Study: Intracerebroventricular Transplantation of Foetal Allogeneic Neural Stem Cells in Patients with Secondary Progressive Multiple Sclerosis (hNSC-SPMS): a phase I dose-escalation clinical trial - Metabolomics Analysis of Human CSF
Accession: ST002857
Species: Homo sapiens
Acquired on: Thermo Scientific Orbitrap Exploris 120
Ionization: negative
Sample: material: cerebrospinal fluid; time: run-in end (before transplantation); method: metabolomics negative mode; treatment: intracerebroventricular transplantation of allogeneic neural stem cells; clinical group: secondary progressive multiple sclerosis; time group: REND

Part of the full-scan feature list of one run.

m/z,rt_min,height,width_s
167.020,2.03,4.2e5,1
766.539,2.03,3.2e5,10
269.034,2.03,2.8e5,1
285.171,2.03,2.8e5,2
341.174,2.03,2.5e5,9
259.119,2.03,2.3e5,1
846.617,2.03,1.8e5,10
435.252,2.03,1.7e5,1
794.582,2.03,1.6e5,9
335.135,2.03,1.5e5,4
832.601,2.03,1.4e5,11
814.560,2.03,1.2e5,10
291.160,2.03,1.2e5,2
431.033,2.03,1.1e5,4
455.268,2.03,9.0e4,8
524.299,2.03,8.7e4,2
291.031,2.03,7.8e4,2
418.326,2.03,7.0e4,15
89.941,2.03,6.9e4,6
185.082,2.03,6.8e4,6
371.226,2.03,6.0e4,2
828.576,2.04,5.0e5,16
223.798,2.04,3.5e5,5
427.033,2.04,3.4e5,1
225.796,2.04,2.5e5,5
810.529,2.04,2.2e5,8
433.012,2.04,1.7e5,2
429.029,2.04,1.5e5,2
737.537,2.04,1.3e5,8
838.560,2.04,1.3e5,9
742.539,2.04,1.1e5,11
83.025,2.04,8.7e4,3
309.171,2.04,7.9e4,3
407.283,2.04,6.0e4,3
473.283,2.04,9.3e5,1
270.208,2.04,4.5e5,1
134.866,2.04,2.8e5,6
780.567,2.04,1.4e5,9
391.056,2.04,1.3e5,2
245.845,2.04,9.7e4,5
68.996,2.04,9.3e4,12
381.232,2.05,4.1e5,1
417.211,2.05,3.3e5,1
221.800,2.05,3.2e5,5
147.947,2.05,2.2e5,6
313.042,2.05,1.8e5,1
430.182,2.05,1.1e5,8
869.675,2.05,8.1e4,11
773.581,2.05,6.9e4,10
163.076,2.05,8.7e5,2
277.145,2.05,4.2e5,1
316.075,2.05,3.5e5,2
191.071,2.05,1.3e5,2
182.955,2.05,1.1e5,7
103.957,2.05,6.6e4,5
359.120,2.05,6.0e4,5
357.014,2.05,5.9e5,1
241.039,2.05,4.2e5,2
256.054,2.05,3.1e5,1
417.322,2.05,2.4e5,15
655.159,2.05,2.2e5,8
283.050,2.05,2.1e5,1
227.022,2.05,1.7e5,1
125.900,2.05,1.6e5,8
820.600,2.05,1.4e5,11
381.123,2.05,1.2e5,2
554.346,2.05,1.1e5,2
227.202,2.05,1.1e5,5
787.597,2.05,1.0e5,10
98.907,2.05,1.0e5,7
153.869,2.05,9.0e4,6
794.548,2.05,8.1e4,2
117.056,2.05,6.8e4,6
803.564,2.06,1.0e6,14
89.024,2.06,6.7e5,1
854.592,2.06,5.6e5,15
788.545,2.06,4.8e5,9
469.283,2.06,2.6e5,2
829.580,2.06,2.3e5,10
521.137,2.06,1.4e5,17
243.160,2.06,1.3e5,2
247.843,2.06,1.2e5,5
118.016,2.06,9.6e4,5
540.331,2.06,9.5e4,2
412.173,2.06,9.2e4,2
670.121,2.06,9.1e4,5
865.579,2.06,8.9e4,8
850.490,2.06,8.2e4,6
251.114,2.06,8.0e4,6
533.352,2.06,7.3e4,3
371.084,2.06,7.2e4,1
393.105,2.06,7.1e4,5
269.140,2.06,7.0e4,2
313.202,2.06,6.9e4,3
279.233,2.06,6.9e4,9
748.529,2.06,6.8e4,11
74.990,2.06,6.7e4,4
208.984,2.06,6.1e4,2
844.607,2.06,9.7e5,10
353.031,2.06,7.8e5,1
215.165,2.06,7.7e5,1
868.607,2.06,7.1e5,11
301.041,2.06,6.1e5,2
842.592,2.06,6.0e5,10
101.024,2.06,3.2e5,8
352.033,2.06,2.9e5,2
227.165,2.06,2.7e5,3
177.056,2.06,2.7e5,2
180.957,2.06,2.6e5,7
291.016,2.06,2.0e5,2
305.031,2.06,1.8e5,1
715.126,2.06,1.5e5,5
147.959,2.06,1.2e5,5
265.093,2.06,1.1e5,2
669.175,2.06,8.6e4,7
379.051,2.06,8.0e4,1
774.544,2.06,6.7e4,5
122.951,2.06,6.5e4,3
401.302,2.07,7.5e5,1
389.292,2.07,5.5e5,11
489.278,2.07,4.3e5,1
831.595,2.07,4.2e5,11
387.286,2.07,3.1e5,1
407.265,2.07,3.0e5,8
763.587,2.07,1.8e5,9
329.233,2.07,1.8e5,1
749.572,2.07,1.4e5,8
593.122,2.07,1.2e5,12
319.051,2.07,1.1e5,1
403.252,2.07,1.1e5,8
827.564,2.07,7.3e4,11
445.138,2.07,7.3e4,2
219.088,2.07,7.2e4,9
855.659,2.07,6.8e4,10
347.208,2.07,6.7e4,4
155.866,2.07,6.7e4,2
819.497,2.07,6.2e4,4
275.114,2.07,7.9e5,1
461.116,2.07,4.5e5,17
792.533,2.07,2.1e5,9
211.127,2.07,1.5e5,7
806.586,2.07,1.4e5,8
241.217,2.07,1.0e5,11
156.912,2.07,9.7e4,3
820.563,2.07,8.4e4,8
800.544,2.07,7.1e4,4
730.143,2.07,6.7e4,2
579.357,2.07,6.6e4,4
237.150,2.08,1.2e6,2
229.181,2.08,6.4e5,1
237.044,2.08,5.8e5,2
305.067,2.08,5.0e5,1
189.092,2.08,4.3e5,2
343.052,2.08,4.0e5,1
316.062,2.08,3.4e5,2
215.051,2.08,2.2e5,1
256.236,2.08,1.9e5,21
391.289,2.08,1.7e5,7
125.899,2.08,1.3e5,6
381.195,2.08,1.1e5,4
894.157,2.08,1.1e5,4
841.579,2.08,1.0e5,9
535.412,2.08,7.6e4,2
301.006,2.08,6.3e5,1
362.062,2.08,3.8e5,1
789.548,2.08,2.8e5,8
318.054,2.08,2.2e5,2
136.863,2.08,1.6e5,2
473.403,2.08,1.6e5,2
745.138,2.08,1.4e5,4
283.192,2.08,1.3e5,3
282.995,2.08,9.2e4,3
302.005,2.08,8.8e4,1
740.523,2.08,8.3e4,10
359.262,2.08,8.2e4,8
819.551,2.08,8.1e4,3
667.195,2.08,7.6e4,4
641.091,2.08,7.2e4,2
489.147,2.08,7.0e4,7
155.874,2.08,7.0e4,6
207.051,2.08,7.0e4,1
213.150,2.09,8.2e5,2
271.191,2.09,4.6e5,1
363.060,2.09,3.3e5,1
375.079,2.09,3.1e5,1
253.217,2.09,1.8e5,6
421.030,2.09,1.7e5,1
353.207,2.09,1.7e5,5
462.116,2.09,1.5e5,17
405.268,2.09,1.5e5,4
281.249,2.09,1.3e5,16
241.181,2.09,1.2e5,2
305.176,2.09,1.2e5,2
361.278,2.09,1.0e5,4
219.103,2.09,9.9e4,4
149.945,2.09,9.1e4,9
431.229,2.09,8.9e4,2
87.045,2.09,8.2e4,1
729.141,2.09,8.1e4,3
733.550,2.09,7.6e4,8
509.261,2.09,7.0e4,5
287.223,2.09,6.8e4,2
435.278,2.09,6.6e4,4
269.249,2.09,6.1e4,2
383.175,2.09,4.0e5,8
293.176,2.09,3.1e5,1
300.026,2.09,2.8e5,1
803.197,2.09,2.7e5,12
366.164,2.09,2.5e5,5
205.087,2.09,2.4e5,1
367.161,2.09,2.0e5,6
454.274,2.09,1.9e5,9
343.171,2.09,1.4e5,5
874.491,2.09,1.3e5,6
465.307,2.09,1.1e5,6
417.268,2.09,9.6e4,7
803.106,2.09,6.4e4,2
449.312,2.09,6.0e4,1
341.091,2.09,6.0e4,1
377.290,2.10,7.7e5,6
89.024,2.10,6.8e5,21
179.071,2.10,5.7e5,1
377.299,2.10,4.8e5,6
371.138,2.10,3.6e5,6
307.195,2.10,3.6e5,6
520.394,2.10,3.5e5,4
306.197,2.10,3.4e5,5
743.139,2.10,3.4e5,5
417.341,2.10,3.1e5,5
449.294,2.10,3.0e5,3
534.410,2.10,2.8e5,3
166.051,2.10,2.6e5,2
311.117,2.10,2.3e5,8
357.228,2.10,1.9e5,2
669.121,2.10,1.7e5,4
155.108,2.10,1.5e5,3
893.156,2.10,1.2e5,3
405.304,2.10,1.1e5,4
716.126,2.10,1.0e5,3
717.124,2.10,8.6e4,5
509.362,2.10,7.1e4,6
794.529,2.10,6.9e4,1
331.053,2.10,1.3e6,1
335.117,2.10,5.7e5,1
136.892,2.10,4.3e5,4
352.202,2.10,3.4e5,5
403.289,2.10,3.2e5,4
403.325,2.10,2.5e5,5
443.196,2.10,2.5e5,8
65.015,2.10,2.1e5,2
597.099,2.10,1.9e5,1
177.092,2.10,1.8e5,3
412.172,2.10,1.6e5,3
135.895,2.10,1.4e5,4
426.187,2.10,1.3e5,4
392.317,2.10,1.0e5,2
421.263,2.10,1.0e5,4
185.155,2.10,8.8e4,2
674.097,2.10,8.5e4,2
427.182,2.10,7.9e4,3
521.387,2.10,7.9e4,5
74.991,2.11,1.3e6,1
379.216,2.11,9.1e5,2
545.264,2.11,8.5e5,2
242.038,2.11,7.8e5,2
321.063,2.11,7.3e5,1
301.006,2.11,6.6e5,2
277.033,2.12,7.5e5,2
845.611,2.12,6.6e5,15
123.902,2.12,6.7e5,8
805.579,2.12,6.4e5,2
316.057,2.13,9.1e5,2
375.079,2.13,7.8e5,1
793.579,2.13,7.0e5,4
212.075,2.13,5.8e5,1
779.563,2.13,4.9e5,4
359.047,2.13,1.1e6,1
788.544,2.13,5.9e5,3
366.164,2.13,4.3e5,5
180.067,2.14,2.8e5,1
846.617,2.14,2.1e5,6
211.127,2.14,1.7e5,1
263.060,2.14,1.2e6,1
371.138,2.14,4.5e5,5
195.139,2.14,4.1e5,1
335.117,2.14,2.7e5,1
433.012,2.14,2.5e5,2
311.117,2.14,2.2e5,5
71.014,2.14,1.3e5,1
377.004,2.15,1.2e6,1
672.100,2.15,8.8e5,5
377.290,2.15,8.1e5,2
377.299,2.15,5.4e5,2
503.031,2.15,5.1e5,1
831.595,2.15,3.7e5,4
450.043,2.15,3.6e5,1
598.099,2.15,2.9e5,4
465.074,2.15,2.4e5,1
359.011,2.15,2.3e5,3
357.247,2.15,1.8e5,6
459.137,2.15,1.7e5,2
180.957,2.15,1.6e5,2
358.013,2.15,3.8e5,1
313.202,2.15,3.6e5,1
389.273,2.15,3.2e5,2
203.108,2.15,2.7e5,1
282.995,2.15,2.1e5,2
805.195,2.15,2.0e5,3
417.268,2.15,1.9e5,7
794.582,2.15,1.8e5,2
519.158,2.15,1.8e5,3
229.181,2.15,1.8e5,1
411.001,2.15,1.8e5,1
445.281,2.15,1.3e5,1
798.127,2.15,1.0e5,1
429.180,2.15,6.6e5,12
283.264,2.15,6.4e5,10
421.030,2.15,3.9e5,1
366.168,2.15,3.5e5,2
412.172,2.15,2.6e5,7
341.197,2.15,1.4e5,5
143.108,2.15,1.3e5,2
675.096,2.15,1.3e5,3
597.099,2.16,9.1e5,4
169.123,2.16,8.9e5,2
467.232,2.16,3.2e5,2
171.103,2.16,1.7e5,3
223.798,2.16,1.6e5,4
495.300,2.16,1.5e5,2
303.074,2.16,1.1e6,1
868.607,2.16,7.5e5,7
275.036,2.16,5.7e5,1
461.116,2.16,5.5e5,9
168.020,2.16,5.0e5,1
277.033,2.16,4.9e5,1
195.015,2.16,4.7e5,1
409.190,2.16,3.8e5,1
843.595,2.16,3.2e5,3
169.017,2.16,2.8e5,2
455.214,2.16,2.5e5,1
840.576,2.16,1.5e5,6
354.203,2.16,1.5e5,7
66.010,2.16,8.3e4,2
207.139,2.17,7.1e5,1
426.187,2.17,2.1e5,5
767.543,2.17,1.6e5,4
864.576,2.17,1.2e5,2
397.190,2.17,8.9e5,2
367.161,2.17,3.3e5,6
593.122,2.17,2.1e5,7
307.200,2.17,1.8e5,7
507.121,2.17,1.8e5,7
281.249,2.17,1.7e5,7
207.106,2.17,1.7e5,7
820.600,2.17,1.6e5,6
599.098,2.17,1.5e5,4
378.021,2.17,1.5e5,2
763.588,2.17,1.1e5,2
136.892,2.18,8.0e5,7
253.075,2.18,6.4e5,1
673.097,2.18,6.1e5,4
417.322,2.18,3.5e5,7
405.268,2.18,2.7e5,3
132.900,2.18,1.6e5,3
667.141,2.18,1.4e5,4
521.397,2.18,1.1e5,6
407.283,2.18,1.1e5,2
453.271,2.18,1.3e6,15
425.053,2.18,9.1e5,1
375.060,2.18,6.9e5,1
419.151,2.18,6.3e5,3
377.004,2.18,4.1e5,1
463.328,2.18,4.0e5,1
443.196,2.18,3.9e5,4
745.118,2.18,3.7e5,4
135.895,2.18,3.2e5,2
446.170,2.18,3.0e5,1
316.057,2.18,3.0e5,2
685.151,2.18,2.6e5,4
317.055,2.18,2.4e5,1
470.261,2.18,2.1e5,1
445.239,2.18,2.1e5,2
579.357,2.18,2.1e5,3
403.252,2.18,1.9e5,5
403.307,2.18,1.8e5,2
393.105,2.18,1.7e5,4
746.137,2.18,1.6e5,6
457.210,2.18,1.0e5,4
343.052,2.19,4.6e5,1
505.052,2.19,2.7e5,1
391.125,2.19,1.5e5,2
226.028,2.19,1.4e5,3
581.050,2.19,1.1e6,1
587.221,2.19,5.3e5,1
357.068,2.19,4.9e5,1
282.995,2.19,4.4e5,1
390.094,2.19,3.0e5,2
137.892,2.19,1.6e5,5
421.309,2.19,1.4e5,3
509.064,2.19,6.9e5,1
